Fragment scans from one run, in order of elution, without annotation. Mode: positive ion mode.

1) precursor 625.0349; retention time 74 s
m/e,relative abundance
477.9902,42
540.0068,118
558.0176,41
622.0293,999
623.0317,174

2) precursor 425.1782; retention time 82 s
m/e,relative abundance
425.1766,999

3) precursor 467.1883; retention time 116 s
m/e,relative abundance
231.0602,48
287.1269,62
449.1734,132
467.1896,999

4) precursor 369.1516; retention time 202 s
m/e,relative abundance
203.0515,153
369.1521,999

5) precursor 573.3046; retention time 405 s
m/e,relative abundance
98.9823,82
123.1152,42
155.0090,121
239.2331,50
313.2735,999
314.2772,248

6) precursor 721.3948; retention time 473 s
m/e,relative abundance
149.1337,55
157.0631,62
177.1638,52
187.0719,85
188.0744,66
195.0663,115
213.0554,62
231.0646,999
232.0679,116
277.2523,142
278.2525,74
337.2738,99
381.1333,51
399.1400,195

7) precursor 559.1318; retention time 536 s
m/e,relative abundance
223.0667,56
224.0628,78
286.0143,79
299.0578,54
300.0586,51
301.0606,113
302.0601,54
357.0641,77
358.0704,50
559.1299,999

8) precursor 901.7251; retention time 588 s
m/e,relative abundance
283.9934,22
305.9815,114
325.0025,28
595.4792,40
596.4817,30
601.5240,85
602.5126,69
603.5370,54
617.4526,48
618.4496,22
623.5045,75
624.5056,20
898.7592,21
899.7744,29
901.7276,999

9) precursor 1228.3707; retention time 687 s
m/e,relative abundance
265.2549,24
309.2789,454
310.2803,98
1225.8693,26
1226.3796,31
1228.3695,999

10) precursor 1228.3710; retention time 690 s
m/e,relative abundance
265.2503,45
283.2608,17
309.2784,421
310.2826,86
1225.3884,32
1225.8889,45
1226.4030,25
1228.3696,999

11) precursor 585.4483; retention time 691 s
m/e,relative abundance
530.4013,52
585.4495,999

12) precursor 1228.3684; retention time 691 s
m/e,relative abundance
265.2512,23
309.2791,508
310.2815,102
1225.3776,32
1225.4281,25
1225.8960,36
1226.3951,35
1228.3726,999

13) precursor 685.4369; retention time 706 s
m/e,relative abundance
685.4373,999

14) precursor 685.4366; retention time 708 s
m/e,relative abundance
685.4368,999

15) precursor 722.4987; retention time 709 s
m/e,relative abundance
495.2659,89
551.3286,98
607.3915,100
663.4556,59
664.4507,41
685.4365,999
686.4386,268

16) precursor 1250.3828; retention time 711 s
m/e,relative abundance
309.2790,321
310.2829,57
311.2862,23
1250.3849,999

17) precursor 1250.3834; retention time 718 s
m/e,relative abundance
265.2486,22
309.2782,306
310.2847,52
1247.3956,21
1247.9056,34
1248.4141,23
1250.3840,999

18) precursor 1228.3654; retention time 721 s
m/e,relative abundance
265.2550,13
309.2798,330
310.2813,68
1225.8865,26
1226.3870,26
1228.3705,999

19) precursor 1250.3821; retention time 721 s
m/e,relative abundance
265.2545,30
309.2783,226
310.2794,99
353.3065,18
613.4203,21
1247.3960,17
1247.8702,18
1248.4233,38
1248.8802,20
1250.3828,999

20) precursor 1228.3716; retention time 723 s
m/e,relative abundance
149.1292,9
247.2451,10
265.2508,26
309.2779,234
310.2805,62
311.2902,11
613.4396,9
1224.8668,15
1225.3882,16
1225.8984,23
1226.3900,29
1228.3718,999

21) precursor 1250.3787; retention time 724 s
m/e,relative abundance
309.2789,229
310.2824,70
1247.3927,30
1247.9172,33
1248.3961,23
1250.3850,999

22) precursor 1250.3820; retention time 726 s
m/e,relative abundance
265.2526,22
309.2789,286
310.2843,54
1247.4094,30
1247.9152,28
1250.3818,999

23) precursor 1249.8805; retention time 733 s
m/e,relative abundance
309.2780,396
310.2501,25
310.2842,126
1215.8817,25
1247.4181,30
1247.9081,35
1249.8827,999

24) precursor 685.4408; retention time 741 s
m/e,relative abundance
115.9678,55
685.4357,999

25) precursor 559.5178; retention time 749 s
m/e,relative abundance
559.3987,51
559.5171,999

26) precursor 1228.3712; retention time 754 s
m/e,relative abundance
265.2511,12
309.2787,198
310.2824,51
1224.8772,9
1225.3871,18
1225.8933,19
1226.3958,16
1228.3690,999

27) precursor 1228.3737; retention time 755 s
m/e,relative abundance
109.1003,11
265.2545,12
309.2787,215
310.2797,56
311.2841,15
1225.3853,11
1225.8997,19
1226.3772,20
1228.3721,999

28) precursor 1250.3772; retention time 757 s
m/e,relative abundance
309.2784,219
310.2851,48
353.3095,15
1247.9270,20
1248.3998,43
1250.3878,999

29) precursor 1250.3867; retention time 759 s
m/e,relative abundance
309.2791,218
310.2834,59
311.2892,23
745.5107,15
1247.9176,23
1248.8861,14
1250.3855,999

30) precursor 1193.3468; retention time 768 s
m/e,relative abundance
283.2619,70
309.2780,173
310.2864,30
1190.8715,35
1193.3461,999

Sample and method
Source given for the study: food metagenome
Acquired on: maXis
Extract: ethanol-water (19:1)
Material: juniper berries
Food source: plant
Method: C18 reverse phase UHPLC, maXis Impact HD, ESI positive, LC-MS/MS
Project: GFOP - Food - Italy - Italy plate1
MassIVE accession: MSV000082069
